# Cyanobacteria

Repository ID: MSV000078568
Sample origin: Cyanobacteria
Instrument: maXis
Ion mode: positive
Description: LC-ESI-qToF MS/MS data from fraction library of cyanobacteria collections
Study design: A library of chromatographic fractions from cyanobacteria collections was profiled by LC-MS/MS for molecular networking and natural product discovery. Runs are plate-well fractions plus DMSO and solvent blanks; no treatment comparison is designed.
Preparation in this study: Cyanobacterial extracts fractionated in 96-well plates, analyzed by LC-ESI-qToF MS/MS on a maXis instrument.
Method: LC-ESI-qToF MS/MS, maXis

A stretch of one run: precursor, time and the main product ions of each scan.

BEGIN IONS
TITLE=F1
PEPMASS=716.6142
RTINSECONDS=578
226.9474 100
285.2412 79
405.2615 76
535.4311 72
536.4952 68
462.2147 56
714.3541 56
183.0306 55
434.2165 53
383.0902 52
442.8708 52
508.5844 52
633.9500 49
650.4470 49
124.9968 48
286.2453 48
447.8929 48
371.1739 47
375.2599 47
514.8633 47
235.1366 46
317.1779 44
322.2726 44
356.8251 42
449.2330 42
480.5421 42
655.7261 42
712.6473 42
310.8981 41
311.9234 41
512.8472 41
158.9618 39
522.5939 38
651.3913 35
432.2322 32
716.6060 29
END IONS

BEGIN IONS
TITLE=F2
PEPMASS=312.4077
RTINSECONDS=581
161.0919 100
241.1270 97
292.7794 95
285.2297 86
258.8678 84
241.9093 78
294.1838 78
272.3009 72
288.0999 71
310.1321 71
270.2756 64
274.8778 62
310.3058 62
237.1118 60
END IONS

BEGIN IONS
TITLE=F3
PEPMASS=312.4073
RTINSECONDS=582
310.3082 100
242.9221 81
135.0018 52
273.1287 51
235.1212 46
158.9697 43
257.8729 43
238.1237 42
304.7087 38
186.2315 37
END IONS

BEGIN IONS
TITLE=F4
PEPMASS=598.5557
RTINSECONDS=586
226.9500 100
559.5693 76
579.4739 71
549.2437 69
595.3943 66
596.3106 61
398.1032 59
353.2033 57
158.9648 55
363.9336 55
365.1416 54
595.9025 54
203.1803 52
285.2395 52
553.4719 52
596.2134 51
346.6896 49
556.8802 49
355.2405 47
496.5740 47
225.1249 46
249.1892 46
566.8932 45
95.0871 43
289.0968 42
343.2085 42
482.4367 42
595.4655 42
562.8830 30
END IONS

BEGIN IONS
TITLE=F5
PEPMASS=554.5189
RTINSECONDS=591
551.8888 100
264.2693 93
282.2736 90
226.9476 72
296.2922 64
327.1022 56
90.9368 52
340.3568 52
552.3588 48
158.9625 44
417.2334 44
536.4909 44
254.1452 44
298.1663 44
144.0709 43
397.1832 43
534.5227 43
478.2943 42
285.9392 40
531.3553 40
543.8956 40
195.8705 39
283.2907 39
455.2205 39
527.9850 39
181.1244 38
115.1099 37
305.1573 37
552.6583 37
284.9039 36
546.2825 36
159.9676 35
302.1789 35
340.4131 35
489.3011 35
END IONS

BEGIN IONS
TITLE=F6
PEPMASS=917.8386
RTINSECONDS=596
362.9293 100
522.5897 72
780.8331 63
138.0310 62
789.9837 57
797.5460 57
534.1287 52
611.3698 52
158.9674 51
714.4478 51
226.9525 49
346.1379 48
372.1788 48
463.2704 45
714.8254 44
785.4436 44
852.5940 43
135.1128 42
442.2887 42
442.8790 42
677.9576 42
165.0862 41
783.5042 41
288.9243 38
498.6847 38
631.0123 37
308.9084 36
357.1520 36
494.5699 36
774.5630 36
666.9831 35
790.4983 35
539.2591 34
258.1830 33
401.3454 33
430.9013 33
END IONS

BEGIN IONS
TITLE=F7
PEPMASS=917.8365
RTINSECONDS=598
294.9384 100
915.5854 89
752.9206 77
644.8376 74
583.8824 71
803.8297 71
646.8281 69
633.4942 66
382.8371 64
434.6851 64
473.8052 64
511.3388 64
575.1143 64
602.1021 64
185.0930 63
316.1617 63
804.5125 63
650.8411 61
226.9488 60
518.2596 60
704.3895 60
853.5707 60
216.9225 57
283.0027 57
463.2921 57
508.5776 57
660.4017 57
724.6906 57
755.6146 57
902.7173 57
225.0355 56
329.2393 56
430.9079 56
469.2943 56
515.0892 56
371.1662 54
END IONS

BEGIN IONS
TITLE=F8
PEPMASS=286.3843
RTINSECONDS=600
284.3347 100
284.2892 75
216.9257 68
139.1134 63
203.7625 63
245.8714 63
272.2781 59
118.9716 58
242.1634 57
262.2146 56
158.0908 53
208.2087 53
181.1593 51
127.1439 49
56.9546 48
252.0403 48
263.8830 48
END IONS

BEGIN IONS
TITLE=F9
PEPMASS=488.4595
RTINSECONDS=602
486.4969 100
351.2008 91
485.7894 81
486.8134 67
303.7480 62
324.3087 61
480.6518 60
486.3438 59
427.1848 57
460.7693 56
282.9428 54
451.3363 54
475.6526 53
478.3208 52
486.4316 52
144.0782 51
477.3380 50
232.1351 48
423.0127 48
316.7957 47
310.8885 45
354.2706 45
362.9290 45
277.1392 44
486.3839 44
276.1761 43
351.7061 43
419.2724 43
469.7972 41
485.3472 40
END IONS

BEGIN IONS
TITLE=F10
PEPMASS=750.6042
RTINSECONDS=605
709.3788 100
711.3797 37
710.3858 35
712.3820 17
713.3796 6
695.3414 4
END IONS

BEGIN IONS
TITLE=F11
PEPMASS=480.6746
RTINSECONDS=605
478.2566 100
242.2780 79
442.3036 64
460.2953 56
306.8979 52
319.3618 51
467.2755 50
478.4976 47
218.9113 44
243.2918 44
339.8629 44
413.2238 44
413.2642 43
476.1692 43
156.0932 42
244.8865 41
256.3008 41
418.9628 41
229.2761 40
END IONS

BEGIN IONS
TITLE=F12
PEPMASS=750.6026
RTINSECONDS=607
709.3790 100
710.3865 54
711.3809 48
712.3801 28
226.9506 7
693.3418 6
653.3240 5
655.3260 4
709.1574 4
747.9026 3
694.3503 3
170.0551 3
END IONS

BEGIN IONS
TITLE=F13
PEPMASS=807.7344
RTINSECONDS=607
301.0872 100
497.3090 91
669.4110 70
569.3248 68
226.9550 67
499.2453 67
385.1795 59
457.2080 52
571.3190 51
789.5233 50
790.5176 50
639.4028 50
721.4415 44
185.0426 42
377.2654 40
670.4221 38
641.4150 36
427.2447 32
583.3271 31
315.1042 30
491.3156 30
362.9392 29
243.1277 29
598.3647 29
672.3953 29
722.4669 29
127.0409 28
399.2249 28
673.4189 28
736.0439 28
679.4477 27
227.0510 27
227.9497 27
287.0103 27
452.2800 27
569.2870 27
END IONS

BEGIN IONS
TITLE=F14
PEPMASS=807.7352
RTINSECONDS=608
497.3081 100
569.3310 95
672.4051 85
385.1838 84
789.5104 65
790.5192 63
377.2654 63
373.1103 62
669.4174 59
301.0885 58
226.9508 55
570.3370 53
611.3839 52
639.4093 46
430.9189 45
498.3127 44
588.3088 38
313.2743 36
583.3446 34
522.6016 34
721.4482 31
317.0799 30
525.2966 28
387.1222 28
302.0896 27
556.3241 27
640.4119 26
671.4189 26
360.1041 25
397.1760 25
804.5031 25
683.4125 23
185.0463 23
457.2120 23
457.5040 23
195.0615 22
END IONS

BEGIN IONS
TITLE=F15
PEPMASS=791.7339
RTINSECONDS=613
497.3108 100
789.5388 83
789.5868 53
505.3666 51
474.4166 49
590.4828 48
710.3771 47
474.7843 44
789.4501 44
788.6306 42
589.7887 41
496.5543 40
593.8160 38
714.7085 38
788.4832 38
498.3205 38
509.6078 38
527.2990 38
381.3142 37
497.3837 37
242.1413 35
421.2377 35
745.7036 35
165.1194 34
226.9558 34
653.8065 34
373.0997 33
393.2865 33
744.6933 33
184.0710 32
454.2654 32
508.5573 32
651.9407 32
660.8043 32
752.4260 32
787.6534 32
END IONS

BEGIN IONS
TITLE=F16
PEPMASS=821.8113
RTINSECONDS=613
226.9499 100
430.9057 86
523.5863 77
819.4797 53
522.5988 51
331.8802 50
443.2308 48
341.2209 47
819.5768 46
214.1212 44
693.5580 44
401.9276 43
777.4858 43
158.9674 42
494.5710 42
785.5440 42
265.9715 41
351.2542 41
362.9209 41
394.2459 40
495.5614 40
687.4667 38
754.9527 38
350.2368 37
780.5608 37
466.2173 36
467.5200 36
566.8867 36
613.7040 36
745.4916 36
257.1099 35
433.3709 35
496.3193 35
541.3729 35
589.7936 35
627.3391 35
END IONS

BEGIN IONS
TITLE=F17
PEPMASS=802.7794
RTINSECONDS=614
761.4802 100
681.4162 82
721.4483 78
497.3054 56
682.4236 32
313.2733 32
762.4824 29
569.3317 25
722.4547 18
551.2778 17
790.5188 16
373.1071 15
341.2798 14
333.2011 14
625.3881 14
639.4057 14
185.0428 14
333.2417 13
301.0876 13
570.3297 13
239.2335 13
425.1733 13
498.3072 12
315.1043 12
533.2554 12
549.4443 12
547.3615 12
800.5664 12
349.2321 12
158.9615 11
709.3778 11
371.1706 11
733.4896 11
539.2869 11
590.4958 10
789.5196 10
END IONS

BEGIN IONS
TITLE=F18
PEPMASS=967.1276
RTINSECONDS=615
494.5651 100
495.2973 29
495.5677 29
496.2977 25
226.9501 11
497.3102 10
496.5659 10
492.5499 8
552.2879 6
146.1178 5
299.0834 5
623.2205 5
965.4740 5
327.1097 4
411.4702 4
889.8220 4
329.2580 4
920.4886 4
353.1105 4
494.3495 4
312.3302 4
321.0515 4
322.0659 4
475.3359 4
537.2971 4
544.2339 4
692.8571 4
340.3510 4
452.8085 4
685.4660 4
877.2776 4
304.8622 4
372.9975 3
486.4930 3
498.5779 3
218.9172 3
END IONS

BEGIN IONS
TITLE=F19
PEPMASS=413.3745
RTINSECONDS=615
410.4672 100
411.4720 79
342.2201 59
413.3750 59
404.7335 53
171.0082 46
383.2192 45
373.1627 44
159.9979 42
189.0118 41
302.1757 41
372.1717 41
193.0544 40
239.2400 40
239.0923 39
156.0261 38
323.1023 38
390.1839 38
410.2522 37
301.1458 36
302.1411 35
411.1676 35
371.1571 34
275.1982 33
411.3048 33
174.9337 31
343.1310 31
END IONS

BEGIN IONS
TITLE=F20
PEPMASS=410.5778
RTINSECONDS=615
371.1594 100
301.1366 56
343.6885 27
158.9978 25
408.2603 24
216.9697 23
315.2359 20
277.9579 19
185.0797 19
98.9737 18
237.9369 18
408.2316 18
208.9473 17
331.2178 17
261.0785 17
351.0627 13
END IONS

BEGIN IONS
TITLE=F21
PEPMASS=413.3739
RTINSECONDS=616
411.4752 100
389.4023 48
410.4709 35
313.2819 34
410.4096 32
175.1075 31
302.1404 31
376.2171 31
115.9398 29
189.0174 29
301.1410 29
343.1909 29
236.2030 28
374.1475 27
383.2155 27
277.1327 26
289.1990 26
306.1526 26
371.1587 21
END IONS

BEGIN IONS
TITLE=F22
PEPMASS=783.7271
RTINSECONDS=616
781.5165 100
226.9470 88
779.4949 73
709.4431 72
242.9196 60
415.1636 60
470.2827 56
294.9492 50
612.3801 47
541.3003 45
413.2571 44
181.0577 41
468.3473 40
216.9317 40
413.1835 40
766.5247 40
347.3020 39
584.3459 39
295.2397 37
335.2278 37
442.8775 37
457.2163 37
207.1938 36
202.0422 35
279.1868 35
385.1820 35
268.3233 34
295.2739 34
359.0919 34
378.8383 34
485.2602 34
158.9632 34
393.2993 34
397.8104 34
498.9258 34
510.8629 34
END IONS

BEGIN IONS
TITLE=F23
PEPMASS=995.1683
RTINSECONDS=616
522.5973 100
523.6014 50
226.9523 15
524.5951 13
158.9632 9
430.9064 8
773.1200 7
288.9182 6
684.4352 6
878.2507 6
730.8002 6
850.8073 6
986.1407 6
276.2192 6
222.1499 5
371.9915 5
454.8518 5
965.9381 5
380.9092 5
524.6898 5
992.9695 5
362.9178 5
526.2543 5
554.4144 5
791.5313 5
931.3751 5
526.6149 5
917.5816 5
515.2029 5
522.0178 5
524.5120 5
526.4225 5
557.4028 5
859.8386 5
226.9952 5
522.3998 5
END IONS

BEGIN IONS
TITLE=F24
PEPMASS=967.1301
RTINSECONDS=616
494.5645 100
362.9286 28
495.5666 18
226.9543 15
495.2916 13
624.8311 12
496.3824 10
319.0949 10
964.6816 10
495.0727 9
566.9000 9
623.8666 9
158.9627 8
175.0022 8
833.8929 8
963.0833 8
270.3119 8
588.4473 8
935.7280 8
255.9886 7
791.1490 7
285.1562 7
430.9231 7
452.2542 7
395.1085 7
611.5138 7
765.5205 7
637.4125 7
663.4641 7
831.7684 7
288.9182 7
254.2819 7
366.2573 7
446.8614 7
447.4559 7
815.5054 7
END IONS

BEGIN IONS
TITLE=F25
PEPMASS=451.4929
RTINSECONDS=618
413.2658 100
208.8064 87
403.7453 85
449.2647 68
385.1653 65
413.2156 63
434.1009 59
406.7334 57
449.1913 57
354.3080 56
446.1392 54
448.4579 54
250.8792 53
371.1667 53
448.3104 53
414.2616 43
END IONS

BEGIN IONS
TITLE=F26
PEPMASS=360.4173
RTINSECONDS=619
158.9612 100
226.9494 93
157.0219 42
156.0262 40
328.7348 34
159.9651 28
355.8642 27
END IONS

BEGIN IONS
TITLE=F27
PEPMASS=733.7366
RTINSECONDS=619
430.9148 100
226.9537 93
730.5151 45
721.8557 43
634.8682 40
498.9053 39
325.2161 35
362.9202 34
698.4570 34
431.9284 33
456.7761 33
663.4487 33
399.3000 32
665.5465 31
700.3935 31
614.5287 30
649.2420 30
399.2642 29
479.9673 29
488.4613 29
494.3409 28
494.5488 28
283.2609 28
502.4608 28
587.4631 28
702.8812 28
731.5206 28
474.4057 27
480.5520 27
540.8741 27
365.8805 26
369.8034 26
489.4205 26
599.3965 26
600.5076 26
731.4081 26
END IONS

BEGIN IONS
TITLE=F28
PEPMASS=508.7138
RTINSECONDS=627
506.5706 100
270.3073 58
268.1147 47
467.7876 47
493.5447 46
284.2899 43
423.0127 43
429.7962 43
210.1138 42
226.9568 42
284.3315 41
474.2969 41
468.2826 40
489.7990 40
184.8848 39
260.1342 39
302.1723 39
242.2842 38
329.2436 38
397.2153 38
449.7399 38
469.8210 38
486.6950 38
306.8930 37
308.8916 36
329.9950 36
371.1648 36
266.2771 34
439.1473 34
500.3355 34
END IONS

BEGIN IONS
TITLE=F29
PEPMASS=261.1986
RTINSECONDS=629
259.2901 100
259.2103 50
180.9797 40
178.9878 39
220.9382 37
103.9538 35
129.0602 35
181.8185 34
240.8767 33
258.1703 33
235.8969 32
238.1392 32
219.0995 31
149.1323 31
191.9995 30
197.0450 27
END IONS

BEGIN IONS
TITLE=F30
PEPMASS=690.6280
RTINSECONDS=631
687.4403 100
371.2549 43
151.1145 41
200.0475 41
653.0090 40
378.8846 39
362.9252 36
181.0844 35
158.9612 34
200.9513 34
279.1900 33
216.9199 32
227.9584 32
263.2596 32
640.4400 32
650.7483 31
226.9475 30
237.1059 30
653.4870 30
657.5166 30
686.4361 30
357.3557 30
521.1542 30
649.5104 29
342.1925 28
605.5449 28
622.5450 28
472.8967 28
627.4298 28
687.5315 28
345.2654 27
161.0592 26
570.8902 26
175.0626 25
293.1509 25
404.9176 25
END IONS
